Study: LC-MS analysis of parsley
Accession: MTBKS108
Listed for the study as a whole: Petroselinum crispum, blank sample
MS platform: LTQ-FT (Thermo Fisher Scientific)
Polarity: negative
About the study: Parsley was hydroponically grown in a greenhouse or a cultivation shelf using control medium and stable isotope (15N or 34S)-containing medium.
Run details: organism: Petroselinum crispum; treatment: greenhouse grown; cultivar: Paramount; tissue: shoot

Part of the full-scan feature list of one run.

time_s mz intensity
844 603.1409 7.8e4
844 611.1445 7.5e4
844 644.1611 6.6e4
844 912.2751 5.5e4
844 950.2531 4.0e4
844 437.1049 4.0e4
844 581.5921 3.5e4
844 926.2548 3.1e4
844 309.0466 3.0e4
844 736.6762 3.0e4
844 690.6360 2.7e4
844 480.4494 2.6e4
844 748.1704 2.5e4
844 572.1396 2.3e4
844 133.0141 2.1e4
844 779.1719 2.0e4
844 777.1924 2.0e4
844 765.1931 2.0e4
844 427.1094 1.9e4
844 734.1920 1.9e4
844 737.1984 1.8e4
844 850.0075 1.7e4
845 471.1355 6.8e4
845 613.1603 6.6e4
845 526.2012 3.9e4
845 650.0055 3.6e4
845 633.1874 3.3e4
845 613.8951 3.1e4
845 568.1562 3.1e4
845 397.0626 2.2e4
845 561.1669 1.7e4
847 648.1919 3.2e4
847 637.2189 1.8e4
849 517.1408 4.6e4
852 203.0192 2.9e4
852 526.1867 2.0e4
852 581.5736 2.0e4
852 649.9884 1.7e4
854 645.1879 1.8e4
856 379.0517 4.0e4
858 707.1877 2.9e4
858 809.2187 1.9e4
858 510.1034 1.8e4
863 849.2131 1.9e4
870 649.0289 5.2e4
870 749.1610 2.5e4
870 851.2294 2.2e4
870 1129.2320 1.9e4
873 787.1165 7.2e4
873 991.1442 1.8e4
877 889.2080 1.7e4
880 887.2500 4.6e4
882 374.9971 2.6e4
882 717.1124 1.9e4
887 203.0201 3.5e4
892 647.2035 2.6e4
894 445.1198 3.4e4
897 685.1826 3.5e4
897 533.1723 1.8e4
899 515.1253 3.1e4
908 661.1825 2.5e4
913 191.0190 3.4e4
919 534.1393 3.1e4
919 439.0763 3.1e4
919 875.2502 2.4e4
921 764.1210 2.4e4
921 387.1144 2.0e4
921 781.1893 1.8e4
921 669.0588 1.7e4
924 877.2085 2.6e4
926 191.0194 5.6e4
926 191.0197 5.5e4
928 763.1171 9.3e4
928 650.9849 3.5e4
928 1105.2323 2.2e4
928 383.0468 1.8e4
931 628.9926 1.9e4
935 695.1878 3.4e4
938 191.0200 5.3e4
938 613.0293 4.2e4
969 341.1091 2.0e4
977 387.1144 3.1e4
1009 475.1300 8.9e4
1125 470.1513 2.0e4
1130 517.1406 2.9e4
1217 387.1143 2.8e4
1223 549.1666 8.0e4
1223 503.1613 4.8e4
1223 643.1720 3.3e4
1223 637.1827 1.8e4
1235 297.1192 4.6e4
1238 603.1774 5.1e4
1238 343.1247 4.6e4
1238 563.1830 3.3e4
1240 943.2773 3.4e4
1240 346.0560 3.0e4
1240 519.1567 2.6e4
1240 572.1406 1.9e4
1240 635.2040 1.8e4
1242 912.2765 6.6e4
1242 644.1614 6.4e4
1242 969.1844 4.2e4
1242 604.2031 3.7e4
1242 431.1772 3.6e4
1242 261.0732 2.4e4
1242 648.1926 2.1e4
1242 540.0539 2.0e4
1242 748.1720 1.8e4
1244 662.1012 6.6e4
1244 475.1669 2.9e4
1244 441.0887 2.6e4
1244 737.2349 2.5e4
1244 563.2193 1.9e4
1266 191.0193 3.1e4
1269 421.0023 4.1e4
1269 191.0199 3.0e4
1271 191.0201 2.8e4
1289 295.1035 3.9e4
1301 387.1143 1.7e4
1319 387.1143 1.9e4
1350 470.1513 1.7e4
1410 611.1437 6.9e4
1496 661.1822 4.7e4
1536 473.1331 3.3e4
1536 389.1089 2.1e4
1539 645.1880 5.3e4
1552 537.1160 3.4e4
1552 409.1716 3.4e4
1563 387.0933 5.1e4
1563 479.0912 2.6e4
1565 409.1716 4.0e4
1568 339.1298 5.9e4
1568 385.1353 4.9e4
1578 439.1458 1.8e4
1581 421.1352 3.9e4
1597 393.1767 2.6e4
1599 477.1250 1.8e4
1607 357.1403 2.3e4
1610 562.1190 1.9e4
1615 309.1193 3.7e4
1615 457.1563 1.9e4
1618 541.2137 2.7e4
1618 397.1352 2.3e4
1620 389.1090 4.8e4
1623 409.1716 9.0e4
1623 393.1768 1.7e4
1626 479.0912 3.7e4
1633 591.2140 2.4e4
1638 421.1352 6.7e4
1638 671.2401 3.5e4
1638 375.1298 2.4e4
1643 477.1250 5.6e4
1643 429.1614 1.7e4
1648 350.1458 2.0e4
1653 659.2763 4.2e4
1653 691.2660 2.6e4
1653 591.2140 2.5e4
1653 429.1072 1.9e4
1656 475.1491 1.7e4
1658 397.1353 3.0e4
1661 511.2034 2.2e4
1674 507.1721 2.7e4
1674 237.0442 2.6e4
1674 350.1459 2.0e4
1674 712.2490 1.9e4
1674 553.1779 1.8e4
1676 681.1734 5.4e4
1676 348.0760 3.9e4
1676 792.2046 2.1e4
1679 887.2506 5.2e4
1681 807.2951 6.5e4
1681 395.1561 5.2e4
1681 839.2841 4.3e4
1681 429.1073 1.8e4
1683 441.1614 6.9e4
1683 562.1193 2.2e4
1686 461.1301 1.7e4
1691 327.1298 4.8e4
1691 361.1143 1.8e4
1698 887.2505 6.8e4
1698 805.2798 2.0e4
1698 685.2017 1.7e4
1701 891.2787 5.8e4
1701 681.1735 4.5e4
1706 311.1350 2.5e4
1708 602.1253 1.7e4
1713 625.1524 1.7e4
1718 517.1593 7.8e4
1721 407.1559 7.0e4
1721 361.1506 2.6e4
1721 479.1770 1.9e4
1721 535.1669 1.7e4
1723 421.1353 3.6e4
1726 461.1301 2.7e4
1728 481.1927 5.1e4
1733 493.1562 7.9e4
1733 565.1774 3.8e4
1738 401.1665 4.3e4
1738 459.1719 3.0e4
1738 413.1665 2.3e4
